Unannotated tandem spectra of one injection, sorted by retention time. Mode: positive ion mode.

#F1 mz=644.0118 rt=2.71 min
w [up to 10%]: 397.990,447.111,465.494,515.240,570.601,640.863,641.500,642.018 | m [10 to 30%]: 641.009 | vs [over 70%]: 644.009

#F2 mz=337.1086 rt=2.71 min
s [30 to 70%]: 133.022,176.066,249.986,270.003 | vs [over 70%]: 190.972,219.061,229.042,254.879,299.056,329.076

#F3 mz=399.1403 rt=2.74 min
w [up to 10%]: 153.888,179.114,312.150,357.026 | m [10 to 30%]: 116.069,269.162,276.997,366.996,387.011 | vs [over 70%]: 399.142

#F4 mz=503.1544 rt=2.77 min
w [up to 10%]: 111.044,283.924,322.097,446.676,473.745 | m [10 to 30%]: 166.058 | s [30 to 70%]: 123.043,321.096,503.150 | vs [over 70%]: 165.055

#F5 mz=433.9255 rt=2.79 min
w [up to 10%]: 203.118,218.119,221.127,274.189,420.216 | m [10 to 30%]: 119.048,275.175 | s [30 to 70%]: 204.103,292.203 | vs [over 70%]: 147.044

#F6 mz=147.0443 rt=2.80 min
w [up to 10%]: 91.035,91.051,106.961,124.007,124.063 | m [10 to 30%]: 119.047 | vs [over 70%]: 147.041

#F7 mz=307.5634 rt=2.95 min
w [up to 10%]: 135.042,161.012,163.013,291.031,296.058,305.060 | m [10 to 30%]: 164.046,237.005,273.030 | vs [over 70%]: 163.040

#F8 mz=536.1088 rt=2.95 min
w [up to 10%]: 145.030,185.025,215.058,237.008,411.092 | m [10 to 30%]: 135.044,164.042,273.032 | s [30 to 70%]: 377.086 | vs [over 70%]: 163.039

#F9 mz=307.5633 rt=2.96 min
w [up to 10%]: 117.034,145.028,163.009,237.006,255.023,273.032,296.057 | m [10 to 30%]: 135.045,164.042 | vs [over 70%]: 163.038

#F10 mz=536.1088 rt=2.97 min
w [up to 10%]: 135.044,145.029,231.015,273.021,349.042,378.080 | m [10 to 30%]: 164.044,255.020 | s [30 to 70%]: 377.083 | vs [over 70%]: 163.039

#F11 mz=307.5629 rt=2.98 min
m [10 to 30%]: 159.037,164.043,203.019,218.998,228.039,255.018,296.056,305.055 | s [30 to 70%]: 135.045 | vs [over 70%]: 163.038

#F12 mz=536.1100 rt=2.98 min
w [up to 10%]: 127.037,135.044,145.029,185.009,389.380,394.742,498.160 | m [10 to 30%]: 255.020,377.076 | vs [over 70%]: 163.038

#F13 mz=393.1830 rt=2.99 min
w [up to 10%]: 185.846,195.126,328.698,333.050,360.015,386.232 | m [10 to 30%]: 226.128 | s [30 to 70%]: 272.126,393.182 | vs [over 70%]: 271.119

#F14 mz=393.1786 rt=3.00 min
w [up to 10%]: 120.080,163.041,211.097,282.930,349.204 | m [10 to 30%]: 212.105,226.125 | s [30 to 70%]: 272.124,393.184 | vs [over 70%]: 271.123

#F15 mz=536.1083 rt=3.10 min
w [up to 10%]: 117.032,135.044,267.042,337.085,359.081,500.117,536.112 | m [10 to 30%]: 273.028,377.086 | vs [over 70%]: 163.039

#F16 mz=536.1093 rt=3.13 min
w [up to 10%]: 185.025,255.020,293.040,331.250,378.091 | m [10 to 30%]: 145.028,273.030,359.071,377.086 | vs [over 70%]: 163.038

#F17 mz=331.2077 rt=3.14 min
w [up to 10%]: 150.063,251.136,257.033,266.104,277.024,307.101,329.191 | m [10 to 30%]: 149.059,163.039 | vs [over 70%]: 331.209

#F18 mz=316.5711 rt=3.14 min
w [up to 10%]: 135.042,172.102 | m [10 to 30%]: 145.029,193.013,205.028,255.015,273.031,296.055 | vs [over 70%]: 149.059,163.041

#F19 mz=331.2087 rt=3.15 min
w [up to 10%]: 105.041,149.062,163.040,215.026,220.002,238.800,306.008,313.293 | m [10 to 30%]: 329.198 | vs [over 70%]: 331.210

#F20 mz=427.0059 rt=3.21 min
m [10 to 30%]: 145.027,163.039,178.057,235.119,251.137,265.152,303.172,425.273 | s [30 to 70%]: 427.002 | vs [over 70%]: 177.056

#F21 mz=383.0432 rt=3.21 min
w [up to 10%]: 117.038,154.021,171.025 | m [10 to 30%]: 163.040,304.095,331.221 | s [30 to 70%]: 153.018,177.055 | vs [over 70%]: 303.084,383.044

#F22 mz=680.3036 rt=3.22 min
s [30 to 70%]: 166.090,204.066,297.124,464.214,490.200,491.199,522.225,647.274,680.310 | vs [over 70%]: 337.118

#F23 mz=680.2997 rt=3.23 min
m [10 to 30%]: 464.211 | s [30 to 70%]: 166.085,338.121,490.201,523.224,647.274,648.276 | vs [over 70%]: 337.118,522.223,680.304

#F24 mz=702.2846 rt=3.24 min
s [30 to 70%]: 179.055,290.039,345.145,393.098,512.187,613.915,670.247 | vs [over 70%]: 644.019,669.256,702.280

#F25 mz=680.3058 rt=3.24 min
m [10 to 30%]: 152.068,166.086,204.064,309.123 | s [30 to 70%]: 490.190,522.222,523.229,647.272 | vs [over 70%]: 337.118,680.306

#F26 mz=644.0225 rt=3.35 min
s [30 to 70%]: 366.174,378.983,408.985,437.032,519.024,521.054,571.002,584.105,639.624 | vs [over 70%]: 640.992

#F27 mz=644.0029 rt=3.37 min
w [up to 10%]: 291.065,377.467,429.957,448.212,522.215,588.730,641.012,641.511 | m [10 to 30%]: 602.037 | vs [over 70%]: 644.009

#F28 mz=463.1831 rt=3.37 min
m [10 to 30%]: 136.073,182.096,350.118,365.120,369.033,386.130,388.896,431.455,457.001 | vs [over 70%]: 463.184

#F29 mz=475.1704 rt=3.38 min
w [up to 10%]: 240.130,450.064 | m [10 to 30%]: 87.057,191.026,257.134,271.146,300.143,398.675,475.165 | vs [over 70%]: 299.139

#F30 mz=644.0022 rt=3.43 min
w [up to 10%]: 187.075,375.063,420.430,425.094,451.266,535.902,602.011,622.221 | m [10 to 30%]: 641.007 | vs [over 70%]: 644.009

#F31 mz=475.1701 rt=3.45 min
w [up to 10%]: 120.093,240.126,248.904,257.025,262.837,324.041,452.204 | m [10 to 30%]: 300.144 | s [30 to 70%]: 475.175 | vs [over 70%]: 299.138

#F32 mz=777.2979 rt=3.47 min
w [up to 10%]: 414.840,462.748,484.040,514.071,541.679,585.511,611.041 | m [10 to 30%]: 464.186,474.145 | vs [over 70%]: 463.187

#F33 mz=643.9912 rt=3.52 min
s [30 to 70%]: 145.033,222.004,419.171,420.143,440.515,452.222,460.311,638.971,642.252 | vs [over 70%]: 641.004

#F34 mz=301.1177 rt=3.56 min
s [30 to 70%]: 140.065,172.951,191.010,204.099,214.096,226.086,241.108 | vs [over 70%]: 163.036,255.112,299.140

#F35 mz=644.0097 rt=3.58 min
w [up to 10%]: 119.056,143.059,282.973,289.146,464.939,528.026,544.323,602.035 | m [10 to 30%]: 640.997 | vs [over 70%]: 644.010

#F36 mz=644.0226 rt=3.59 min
s [30 to 70%]: 182.994,205.088,303.059,547.989,555.125,602.014,626.643,630.201,641.510 | vs [over 70%]: 641.368

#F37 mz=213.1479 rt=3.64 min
w [up to 10%]: 102.969,129.973,137.096,147.980,187.964,191.044,193.023 | m [10 to 30%]: 190.074,201.102 | vs [over 70%]: 213.147

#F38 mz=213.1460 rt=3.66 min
w [up to 10%]: 76.925,143.997,157.010,163.046,174.060,192.093,195.146,207.023 | m [10 to 30%]: 206.002 | vs [over 70%]: 213.147

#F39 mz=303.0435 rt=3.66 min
s [30 to 70%]: 123.036,137.023,137.060,153.018,184.914,248.029 | vs [over 70%]: 164.052,165.019,180.109,229.053

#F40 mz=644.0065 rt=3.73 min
w [up to 10%]: 280.978,287.108,387.844,415.921,447.979,475.802,593.445,641.271 | m [10 to 30%]: 201.053 | vs [over 70%]: 644.006

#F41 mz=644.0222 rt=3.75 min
s [30 to 70%]: 372.089,377.022,406.151,493.680,503.814,548.662,555.541 | vs [over 70%]: 602.024,641.006,641.499

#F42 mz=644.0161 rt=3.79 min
w [up to 10%]: 227.059,367.076,416.166,458.719,494.143,502.410,641.001 | m [10 to 30%]: 272.138,576.182 | vs [over 70%]: 644.009

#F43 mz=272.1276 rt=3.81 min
w [up to 10%]: 202.020,211.099,254.251 | m [10 to 30%]: 197.081,212.103,213.113,239.171,252.095,257.109 | vs [over 70%]: 272.130

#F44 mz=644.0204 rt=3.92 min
s [30 to 70%]: 436.082,483.039,510.993,527.028,531.020,603.990,622.023,623.287,636.954 | vs [over 70%]: 602.014

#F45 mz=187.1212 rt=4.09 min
w [up to 10%]: 102.971,116.985,125.022,170.088,178.943,181.001,181.953 | m [10 to 30%]: 151.076,163.116 | vs [over 70%]: 187.121

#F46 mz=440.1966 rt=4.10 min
w [up to 10%]: 145.032,146.026,287.123,308.066,321.206,375.899 | m [10 to 30%]: 291.140,307.101,325.107 | vs [over 70%]: 177.056

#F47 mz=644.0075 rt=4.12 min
w [up to 10%]: 157.939,294.055,432.354,484.240,555.194,586.915,622.904,641.516 | m [10 to 30%]: 641.006 | vs [over 70%]: 644.015

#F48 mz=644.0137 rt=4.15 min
w [up to 10%]: 145.093,147.043,259.059,266.122,381.034,443.209,448.147,479.880,603.003 | vs [over 70%]: 644.009

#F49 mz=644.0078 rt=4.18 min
w [up to 10%]: 87.044,520.480,609.246 | m [10 to 30%]: 282.016,413.295,414.312,431.311,520.329,641.019 | vs [over 70%]: 644.006

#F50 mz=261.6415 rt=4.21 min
w [up to 10%]: 143.084,253.191 | m [10 to 30%]: 167.056,193.097,250.106 | s [30 to 70%]: 214.110,223.115,232.123 | vs [over 70%]: 241.129,250.133

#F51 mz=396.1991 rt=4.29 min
w [up to 10%]: 82.945,134.058,226.121,291.160,394.313 | m [10 to 30%]: 273.130,290.157,396.199 | s [30 to 70%]: 229.134 | vs [over 70%]: 289.156

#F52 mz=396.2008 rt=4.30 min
w [up to 10%]: 107.049,152.069,216.125,228.957,313.042 | m [10 to 30%]: 229.134,253.134,290.157,396.200 | vs [over 70%]: 289.154

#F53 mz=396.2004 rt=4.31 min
w [up to 10%]: 201.142,239.033,271.141,323.136 | m [10 to 30%]: 164.979,289.117,394.184 | s [30 to 70%]: 229.134,290.157 | vs [over 70%]: 289.157

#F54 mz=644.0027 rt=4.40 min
w [up to 10%]: 126.054,396.960,449.484,456.489,559.146,565.845,642.283 | m [10 to 30%]: 339.107,640.999 | vs [over 70%]: 644.008

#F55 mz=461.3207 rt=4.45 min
w [up to 10%]: 196.885,263.086,279.115,310.939,358.227,372.000,381.175,388.050,459.323 | vs [over 70%]: 461.326

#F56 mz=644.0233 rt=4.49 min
s [30 to 70%]: 169.039,279.113,297.121 | vs [over 70%]: 126.012,155.033,345.939,367.021,495.943,518.930,641.483

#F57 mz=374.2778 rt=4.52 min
w [up to 10%]: 145.101,159.118,199.146,213.164,245.153,337.252,374.276 | m [10 to 30%]: 239.181 | s [30 to 70%]: 356.267 | vs [over 70%]: 355.263

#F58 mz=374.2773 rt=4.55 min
w [up to 10%]: 145.101,199.148,213.164,239.181,245.154,254.204,337.252,374.279 | m [10 to 30%]: 356.267 | vs [over 70%]: 355.264

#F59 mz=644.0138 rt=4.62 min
m [10 to 30%]: 136.008,219.219,251.953,432.261,447.998,515.139,620.143,641.016,642.295 | vs [over 70%]: 644.005

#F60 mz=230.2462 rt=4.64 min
s [30 to 70%]: 83.087,107.087,153.012,175.046,212.233,213.907,222.099,226.078 | vs [over 70%]: 193.991,206.103

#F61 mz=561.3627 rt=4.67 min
w [up to 10%]: 123.983,145.101,296.918,374.998,459.980 | m [10 to 30%]: 335.084,371.442,488.063,513.993 | vs [over 70%]: 561.362

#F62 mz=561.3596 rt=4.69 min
w [up to 10%]: 181.060,281.111,436.152,484.488,541.722,558.303 | m [10 to 30%]: 161.131,177.049,543.014 | vs [over 70%]: 561.355

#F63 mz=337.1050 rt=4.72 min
w [up to 10%]: 89.022,135.014,286.113,291.990,300.941,307.682,319.248,326.813,335.225 | vs [over 70%]: 337.104

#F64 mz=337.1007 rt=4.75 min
w [up to 10%]: 90.061,157.861,235.974,255.095,267.130,287.979,288.961,313.184,319.149 | vs [over 70%]: 337.102

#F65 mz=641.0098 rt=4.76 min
vs [over 70%]: 165.096,250.791,280.116,287.083,371.967,410.485,492.946,509.029,569.773,602.003

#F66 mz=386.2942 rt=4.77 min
w [up to 10%]: 141.003,142.041,224.938,240.083 | m [10 to 30%]: 101.058,145.046,174.957,178.005,348.999 | vs [over 70%]: 386.291

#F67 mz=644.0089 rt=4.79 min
w [up to 10%]: 98.991,150.057,178.094,321.116,334.158,569.716,602.019,641.020 | m [10 to 30%]: 549.035 | vs [over 70%]: 644.007

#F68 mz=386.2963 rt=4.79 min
s [30 to 70%]: 133.097,159.051,291.833,366.145 | vs [over 70%]: 81.069,175.155,189.048,225.943,317.748,347.017

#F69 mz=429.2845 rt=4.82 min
w [up to 10%]: 117.035,166.167,370.874,387.242 | m [10 to 30%]: 138.133,196.027,212.111,255.209,400.207 | vs [over 70%]: 429.288

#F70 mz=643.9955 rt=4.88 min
vs [over 70%]: 117.097,168.112,307.062,334.103,409.273,442.051,482.371,499.743,557.757,641.014

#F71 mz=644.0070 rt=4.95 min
w [up to 10%]: 160.047,296.909 | m [10 to 30%]: 202.917,341.840,378.418,407.086,453.135,458.226,583.029 | vs [over 70%]: 644.016

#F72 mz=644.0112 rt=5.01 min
w [up to 10%]: 136.010,217.036,296.179,304.951,378.056,420.861,506.152 | m [10 to 30%]: 355.104,620.921 | vs [over 70%]: 644.010

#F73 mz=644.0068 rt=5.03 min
w [up to 10%]: 228.067,257.012,266.769,299.263 | m [10 to 30%]: 345.148,408.708,469.157,495.322,608.692 | vs [over 70%]: 644.016

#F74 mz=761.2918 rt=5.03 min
w [up to 10%]: 225.106,239.117,240.127,476.174,477.189,761.303 | m [10 to 30%]: 241.131,300.143 | vs [over 70%]: 299.138,475.173

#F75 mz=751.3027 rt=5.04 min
w [up to 10%]: 149.132,167.018,311.150,337.107,439.195,537.975,666.636 | m [10 to 30%]: 438.192,622.027 | vs [over 70%]: 437.194

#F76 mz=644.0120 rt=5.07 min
w [up to 10%]: 89.060,157.082,338.207,546.043,566.918,605.527,627.792,642.322 | m [10 to 30%]: 641.010 | vs [over 70%]: 644.012

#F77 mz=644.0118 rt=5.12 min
w [up to 10%]: 185.030,359.003,359.231,468.808,486.111,586.420,631.492 | m [10 to 30%]: 213.107,495.132 | vs [over 70%]: 644.010

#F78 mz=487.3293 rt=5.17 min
s [30 to 70%]: 162.115,439.480,459.690,484.266,485.733 | vs [over 70%]: 275.052,309.143,313.277,337.132,449.277

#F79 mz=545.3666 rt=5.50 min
w [up to 10%]: 160.069,180.989,198.114,269.008,299.013,334.241,341.308,454.474 | m [10 to 30%]: 493.572 | vs [over 70%]: 545.366

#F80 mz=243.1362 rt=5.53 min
w [up to 10%]: 83.020,97.064,159.121,177.006,193.049,218.050,219.007 | m [10 to 30%]: 85.100 | vs [over 70%]: 243.136

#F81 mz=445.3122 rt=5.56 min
w [up to 10%]: 244.135,392.328 | m [10 to 30%]: 227.166,299.158,366.973,392.448,409.050,410.338,428.329 | vs [over 70%]: 445.316

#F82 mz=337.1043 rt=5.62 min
w [up to 10%]: 85.065,217.129,236.961,238.907,295.201,299.191,313.205,323.120,330.199 | vs [over 70%]: 337.106

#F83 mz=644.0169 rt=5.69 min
w [up to 10%]: 157.064,213.967,273.013,274.081,515.068,530.186,625.187,636.144 | m [10 to 30%]: 641.877 | vs [over 70%]: 644.013

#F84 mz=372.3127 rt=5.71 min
w [up to 10%]: 307.071,310.168,324.161,349.356 | m [10 to 30%]: 85.027,247.937,324.915,340.000,360.008 | vs [over 70%]: 372.309

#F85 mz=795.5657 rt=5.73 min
s [30 to 70%]: 91.053,145.101,297.054,317.141,326.925,539.519,611.527,629.753,714.010 | vs [over 70%]: 793.462

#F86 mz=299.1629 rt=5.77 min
s [30 to 70%]: 133.091,197.978,247.934,253.200,254.280,257.257,283.284,284.298 | vs [over 70%]: 282.280,299.164

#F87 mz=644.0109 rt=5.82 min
w [up to 10%]: 495.778,538.852 | m [10 to 30%]: 135.115,181.172,317.064,368.743,529.299,601.031,622.040 | vs [over 70%]: 644.010

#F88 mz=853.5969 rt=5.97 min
w [up to 10%]: 142.943,186.072,236.179,337.210,496.097,519.080,623.039,738.717,796.380 | vs [over 70%]: 853.586

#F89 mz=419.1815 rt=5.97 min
m [10 to 30%]: 118.096,285.113,289.947,320.349,321.145,337.213,368.087,393.172,417.342 | vs [over 70%]: 419.183

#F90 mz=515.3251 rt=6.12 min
w [up to 10%]: 81.077,163.002,321.206,435.278,468.190,500.165 | m [10 to 30%]: 104.105,460.247 | s [30 to 70%]: 459.250 | vs [over 70%]: 515.320

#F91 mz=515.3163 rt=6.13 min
w [up to 10%]: 180.967,321.087,437.206,460.253,461.243,513.807 | m [10 to 30%]: 104.105,146.985 | s [30 to 70%]: 459.247 | vs [over 70%]: 515.319

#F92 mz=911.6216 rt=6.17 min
w [up to 10%]: 118.094,278.937,318.875,321.993,332.869,366.932,418.785,441.226,486.093 | vs [over 70%]: 911.626

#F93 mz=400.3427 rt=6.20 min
w [up to 10%]: 85.065,159.032,290.924,335.993,336.072,357.656,387.755,398.325 | m [10 to 30%]: 85.027 | vs [over 70%]: 400.347

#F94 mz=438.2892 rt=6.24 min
m [10 to 30%]: 284.288,383.106,418.709,422.330 | s [30 to 70%]: 155.018,249.106,267.285,279.237,357.231 | vs [over 70%]: 266.286

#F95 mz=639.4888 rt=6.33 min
w [up to 10%]: 341.227,359.230 | m [10 to 30%]: 321.218,340.225,358.234,376.250 | s [30 to 70%]: 375.239 | vs [over 70%]: 339.222,357.231,639.488

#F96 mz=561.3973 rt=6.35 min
w [up to 10%]: 192.058,205.095,339.208,340.233,406.784,475.143,501.334,519.006,539.124 | vs [over 70%]: 561.394

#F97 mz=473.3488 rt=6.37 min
w [up to 10%]: 164.931,265.335,284.871,294.323,299.264,309.115,375.243,471.396 | m [10 to 30%]: 117.089 | vs [over 70%]: 473.342

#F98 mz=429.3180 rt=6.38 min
w [up to 10%]: 86.031,121.095,128.982,180.060,280.091,341.145,415.191,427.376 | m [10 to 30%]: 85.028 | vs [over 70%]: 429.320

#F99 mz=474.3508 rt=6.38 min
s [30 to 70%]: 124.992,146.111,175.132,195.015,233.178,402.340,421.280,431.031,448.962 | vs [over 70%]: 474.355

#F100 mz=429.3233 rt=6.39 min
w [up to 10%]: 294.877,325.199,337.031,354.184,380.790,387.188,397.239 | m [10 to 30%]: 85.026,427.355 | vs [over 70%]: 429.323

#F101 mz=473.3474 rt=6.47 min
w [up to 10%]: 75.042,108.083,162.066,242.090,299.132,307.116,409.146,456.408,463.901 | vs [over 70%]: 473.347

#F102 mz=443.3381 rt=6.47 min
w [up to 10%]: 155.009,197.061,341.358,367.151,385.141 | m [10 to 30%]: 270.091,381.039,425.817,441.379 | vs [over 70%]: 443.335

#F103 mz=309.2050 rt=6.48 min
w [up to 10%]: 135.118,165.083,205.186,249.071,255.953,301.191 | m [10 to 30%]: 154.094,216.257,282.253 | vs [over 70%]: 309.205

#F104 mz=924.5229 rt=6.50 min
w [up to 10%]: 383.285,595.375 | m [10 to 30%]: 85.064,111.045,129.054,232.127,377.177,922.004 | s [30 to 70%]: 213.114 | vs [over 70%]: 231.122

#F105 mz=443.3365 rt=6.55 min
w [up to 10%]: 98.974,149.093,165.092,167.105,302.934,335.973,376.906,405.236,427.980 | vs [over 70%]: 443.333

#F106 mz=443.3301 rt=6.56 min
w [up to 10%]: 86.098,99.042,135.112,392.093,400.303,420.333,426.315,441.382,441.520 | vs [over 70%]: 443.332

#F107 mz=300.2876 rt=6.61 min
s [30 to 70%]: 147.065,230.861,282.286,283.234 | vs [over 70%]: 83.090,139.963,162.010,215.089,239.240,263.234

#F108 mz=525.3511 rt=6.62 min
w [up to 10%]: 80.952,113.126,133.086,155.016,184.028,509.393 | m [10 to 30%]: 104.107,184.074,341.301 | vs [over 70%]: 525.353

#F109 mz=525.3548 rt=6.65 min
w [up to 10%]: 81.033,89.056,104.106,186.118,386.785,421.271,508.309 | m [10 to 30%]: 184.069,341.307 | vs [over 70%]: 525.350

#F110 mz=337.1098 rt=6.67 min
w [up to 10%]: 81.072,84.958,163.110,215.905,235.045,239.220,293.296,296.181,335.273 | vs [over 70%]: 337.107

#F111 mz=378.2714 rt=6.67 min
s [30 to 70%]: 129.050,183.211,207.922,316.019,376.315 | vs [over 70%]: 151.086,151.146,202.107,217.072,334.912

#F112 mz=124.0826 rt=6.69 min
w [up to 10%]: 83.064,84.042,120.983 | vs [over 70%]: 124.086

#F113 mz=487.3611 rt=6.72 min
w [up to 10%]: 84.088,172.060,192.994,299.255,313.269,314.280,334.677,373.667,485.479 | vs [over 70%]: 487.362

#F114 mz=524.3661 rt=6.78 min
w [up to 10%]: 124.999,155.011,185.075,186.080,421.274,448.347,522.367 | m [10 to 30%]: 341.301,524.368 | vs [over 70%]: 184.073

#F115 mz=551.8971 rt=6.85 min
s [30 to 70%]: 125.032,151.013,175.128,184.060,189.039,233.182,453.387,528.847,550.379 | vs [over 70%]: 186.125

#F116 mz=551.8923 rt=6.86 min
vs [over 70%]: 117.090,153.051,186.080,186.122,233.173,244.173,331.953,449.322,487.012,549.352

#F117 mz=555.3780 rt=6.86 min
s [30 to 70%]: 98.984,341.177,403.941,484.517,510.940,524.860,538.881,552.633 | vs [over 70%]: 552.417,555.386

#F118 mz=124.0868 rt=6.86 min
w [up to 10%]: 84.957,116.004,117.971 | vs [over 70%]: 124.089

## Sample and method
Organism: Homo sapiens
Instrument: impact
Extract: ethanol-water (9:1)
Clinical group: healthy
Method: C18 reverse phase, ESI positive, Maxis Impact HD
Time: day 24
Material: feces
Title: Malawi Legume Study
Tags: Stool, metabolomics
